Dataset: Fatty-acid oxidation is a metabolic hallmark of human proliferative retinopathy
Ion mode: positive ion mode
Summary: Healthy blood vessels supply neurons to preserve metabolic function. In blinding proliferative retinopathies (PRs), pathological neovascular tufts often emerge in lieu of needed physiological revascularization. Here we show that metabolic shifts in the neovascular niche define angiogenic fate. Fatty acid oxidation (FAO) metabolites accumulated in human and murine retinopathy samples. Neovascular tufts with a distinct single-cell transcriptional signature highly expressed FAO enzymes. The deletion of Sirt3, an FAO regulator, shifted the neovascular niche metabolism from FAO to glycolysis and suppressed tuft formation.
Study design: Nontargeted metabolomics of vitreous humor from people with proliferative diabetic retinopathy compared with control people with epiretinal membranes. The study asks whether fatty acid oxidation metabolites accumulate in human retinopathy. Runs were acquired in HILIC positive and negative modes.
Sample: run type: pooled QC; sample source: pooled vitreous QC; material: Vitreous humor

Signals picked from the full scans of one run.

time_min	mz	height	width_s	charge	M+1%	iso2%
1.31	218.987	1.1e5	7	-	-	-
1.31	465.250	9.6e4	6	1	19	-
1.31	380.337	8.7e4	8	1	21	-
1.36	385.178	1.3e5	6	1	20	-
1.37	85.076	2.7e5	2	-	-	-
1.37	214.084	9.6e4	11	-	-	-
1.38	371.163	1.6e5	7	1	20	-
1.38	338.342	1.6e5	44	-	-	-
1.39	358.117	1.9e5	4	1	18	-
1.39	363.072	1.4e5	4	-	-	-
1.41	452.395	1.0e5	5	1	32	-
1.41	214.084	9.1e4	9	-	-	-
1.42	88.076	3.3e5	43	1	4	-
1.42	357.147	1.7e5	6	1	20	-
1.42	300.960	9.0e4	8	-	-	-
1.43	123.079	6.6e5	4	1	6	-
1.43	85.076	6.5e5	4	-	-	-
1.43	82.053	5.9e5	5	-	-	-
1.43	81.045	2.2e5	4	-	-	-
1.43	110.071	2.0e5	4	-	-	-
1.43	424.363	1.2e5	5	1	30	-
1.43	76.039	1.1e5	5	-	-	-
1.44	110.060	1.1e5	8	-	-	-
1.45	141.110	1.1e5	78	-	-	-
1.47	416.316	9.0e4	3	1	26	-
1.51	123.079	6.5e5	4	-	-	-
1.51	85.076	6.0e5	2	-	-	-
1.51	349.093	1.1e5	3	-	-	-
1.52	110.071	1.6e5	3	-	-	-
1.57	794.724	1.8e5	5	1	48	-
1.57	307.097	1.5e5	3	-	-	-
1.57	780.708	9.5e4	4	1	54	-
1.58	740.677	1.2e5	5	1	52	-
1.58	792.708	1.1e5	4	1	56	-
1.58	684.614	2.8e5	5	1	44	10
1.58	712.646	1.8e5	4	1	49	-
1.58	646.526	1.5e5	5	1	43	-
1.58	796.740	1.4e5	5	1	53	17
1.58	768.708	1.3e5	5	1	56	-
1.58	782.724	1.1e5	5	1	51	-
1.58	766.692	1.0e5	5	1	59	-
1.58	674.557	1.0e5	5	1	49	-
1.59	219.174	1.1e6	2	-	-	-
1.59	656.583	4.5e5	5	1	41	9
1.59	214.084	1.1e5	23	-	-	-
1.59	607.566	9.7e4	5	-	-	-
1.60	628.551	4.7e5	4	1	35	10
1.60	600.520	3.3e5	5	1	38	11
1.61	758.222	2.9e5	5	1	69	48
1.61	367.336	2.2e5	5	1	30	25
1.62	223.064	1.1e6	3	-	-	-
1.62	123.079	7.4e5	3	-	-	-
1.62	214.085	1.3e5	7	-	-	-
1.62	624.237	1.2e5	4	-	-	-
1.62	244.079	1.1e5	4	-	-	-
1.62	383.316	1.0e5	6	-	-	-
1.63	564.430	6.4e5	5	1	32	-
1.63	684.203	6.0e5	5	1	48	33
1.63	544.457	4.8e5	4	1	37	-
1.63	515.413	4.0e5	4	1	32	-
1.63	532.440	2.3e5	5	1	32	-
1.63	572.489	2.3e5	5	1	32	-
1.63	698.499	1.4e5	5	1	49	-
1.63	186.076	1.3e5	7	-	-	-
1.63	547.403	1.2e5	5	1	57	-
1.63	700.572	9.3e4	4	-	-	-
1.64	610.185	1.3e6	4	1	47	30
1.64	516.426	8.0e5	4	1	29	-
1.64	73.716	2.5e5	4	-	-	-
1.64	708.512	2.3e5	5	1	45	-
1.64	204.087	2.1e5	9	-	-	-
1.64	503.108	2.0e5	6	-	-	-
1.64	540.159	2.0e5	4	-	-	-
1.64	680.480	1.7e5	5	1	38	-
1.64	496.421	1.6e5	3	-	-	-
1.64	698.594	1.2e5	6	-	-	-
1.64	716.229	1.1e5	4	1	58	48
1.64	714.588	1.0e5	6	1	52	-
1.64	686.557	9.8e4	4	-	-	-
1.64	551.504	9.4e4	7	-	-	-
1.64	730.245	9.1e4	5	-	-	-
1.64	73.715	9.0e4	3	-	-	-
1.65	462.147	1.3e6	3	1	22	18
1.65	638.337	6.6e5	4	1	36	9
1.65	488.395	5.4e5	5	1	29	-
1.65	429.089	5.3e5	7	1	23	-
1.65	666.369	2.0e5	4	1	52	-
1.65	656.226	1.4e5	4	1	45	-
1.65	217.159	1.3e5	5	-	-	-
1.65	761.485	1.1e5	3	-	-	-
1.65	78.022	1.1e5	3	-	-	-
1.65	670.562	1.1e5	6	-	-	-
1.65	607.391	9.5e4	4	-	-	-
1.65	468.390	1.9e5	3	-	-	-
1.65	593.158	1.8e5	4	-	-	-
1.65	642.210	1.5e5	4	1	43	-
1.65	611.169	1.3e5	4	-	-	-
1.65	667.177	1.0e5	3	1	53	-
1.65	461.363	9.6e4	4	-	-	-
1.65	382.343	8.8e4	3	-	-	-
1.66	447.347	6.5e5	5	1	30	-
1.66	357.067	2.5e5	6	-	-	-
1.66	433.331	2.1e5	5	1	46	-
1.66	568.192	1.5e5	4	1	53	-
1.66	581.243	1.4e5	5	-	-	-
1.67	419.316	8.9e5	5	1	29	-
1.67	682.363	7.0e5	4	1	41	-
1.67	519.139	6.4e5	5	1	41	20
1.67	356.069	4.0e5	6	-	-	-
1.67	72.702	3.7e5	4	-	-	-
1.67	659.287	3.3e5	5	1	39	-
1.67	374.097	2.8e5	5	-	-	-
1.67	248.059	2.5e5	6	-	-	-
1.67	70.922	2.5e5	3	-	-	-
1.67	413.266	1.7e5	5	-	-	-
1.67	431.086	1.3e5	7	-	-	-
1.67	72.701	1.3e5	3	-	-	-
1.67	675.262	8.7e4	4	-	-	-
1.68	371.316	5.1e5	4	1	21	-
1.68	537.150	3.5e5	3	1	24	25
1.68	322.078	2.4e5	8	-	-	-
1.68	576.332	2.0e5	3	-	-	-
1.68	409.184	1.7e5	4	-	-	-
1.68	307.118	1.5e5	5	-	-	-
1.68	113.132	1.4e5	6	-	-	-
1.68	436.342	1.0e5	4	-	-	-
1.68	502.410	1.0e5	5	-	-	-
1.68	375.095	8.9e4	4	-	-	-
1.69	548.301	5.4e5	4	1	39	-
1.69	224.063	5.3e5	6	-	-	-
1.69	85.076	4.4e5	2	-	-	-
1.69	299.062	4.1e5	7	-	-	-
1.69	281.051	3.1e5	6	-	-	-
1.69	70.810	2.7e5	5	-	-	-
1.69	71.086	2.4e5	6	-	-	-
1.69	377.269	2.2e5	4	-	-	-
1.69	99.117	1.9e5	5	-	-	-
1.69	431.179	1.6e5	5	-	-	-
1.69	411.180	1.5e5	5	-	-	-
1.69	474.379	1.3e5	6	-	-	-
1.69	343.284	1.2e5	3	-	-	-
1.69	583.386	1.1e5	3	-	-	-
1.69	356.280	1.0e5	3	-	-	-
1.69	235.148	1.0e5	3	-	-	-
1.69	393.206	9.7e4	4	-	-	-
1.70	149.045	1.2e6	4	-	-	-
1.70	377.229	8.1e5	4	1	18	-
1.70	190.071	7.9e5	4	-	-	-
1.70	463.131	6.0e5	4	1	25	18
1.70	167.055	3.2e5	5	-	-	-
1.70	203.128	1.9e5	4	-	-	-
1.70	409.201	1.8e5	5	-	-	-
1.70	459.266	1.1e5	3	-	-	-
1.70	150.044	1.1e5	4	-	-	-
1.70	480.157	1.1e5	3	-	-	-
1.70	429.373	1.1e5	5	-	-	-
1.70	437.435	1.0e5	4	-	-	-
1.70	559.472	1.0e5	3	-	-	-
1.71	420.332	1.3e6	4	1	21	-
1.71	403.233	8.0e5	4	1	24	-
1.71	241.180	8.0e5	4	1	18	-
1.71	332.280	5.8e5	4	1	19	-
1.71	329.159	4.7e5	4	1	20	-
1.71	298.082	3.3e5	4	-	-	-
1.71	247.133	2.9e5	6	-	-	-
1.71	403.305	2.1e5	5	-	-	-
1.71	395.388	1.9e5	4	-	-	-
1.71	473.318	1.7e5	4	1	37	-
1.71	423.383	1.5e5	5	-	-	-
1.71	584.252	1.3e5	3	-	-	-
1.71	575.467	1.1e5	4	-	-	-
1.71	523.473	1.1e5	9	-	-	-
1.71	465.430	1.0e5	4	-	-	-
1.71	619.491	9.2e4	3	-	-	-
1.71	177.040	8.8e4	4	-	-	-
1.72	313.274	4.1e5	6	1	20	-
1.72	263.237	3.2e5	8	-	-	-
1.72	788.287	3.1e5	4	1	55	-
1.72	179.070	2.2e5	5	-	-	-
1.72	473.282	2.0e5	3	-	-	-
1.72	577.483	1.8e5	5	-	-	-
1.72	325.310	1.6e5	6	-	-	-
1.72	355.227	1.3e5	3	-	-	-
1.72	273.097	1.1e5	3	-	-	-
1.72	409.368	1.1e5	5	-	-	-
1.72	493.389	1.1e5	4	-	-	-
1.72	337.235	9.9e4	4	-	-	-
1.72	579.498	9.3e4	3	-	-	-
1.72	171.138	1.0e6	6	1	11	-
1.72	585.271	9.1e5	5	1	35	-
1.72	584.263	6.1e5	4	-	-	-
1.72	299.139	5.7e5	5	1	17	-
1.72	361.222	3.3e5	4	-	-	-
1.72	353.341	3.1e5	5	-	-	-
1.72	462.210	2.9e5	5	-	-	-
1.72	469.389	2.3e5	3	-	-	-
1.72	439.378	1.4e5	4	-	-	-
1.72	389.269	1.1e5	4	-	-	-
1.72	405.373	1.0e5	4	-	-	-
1.72	407.352	1.0e5	5	-	-	-
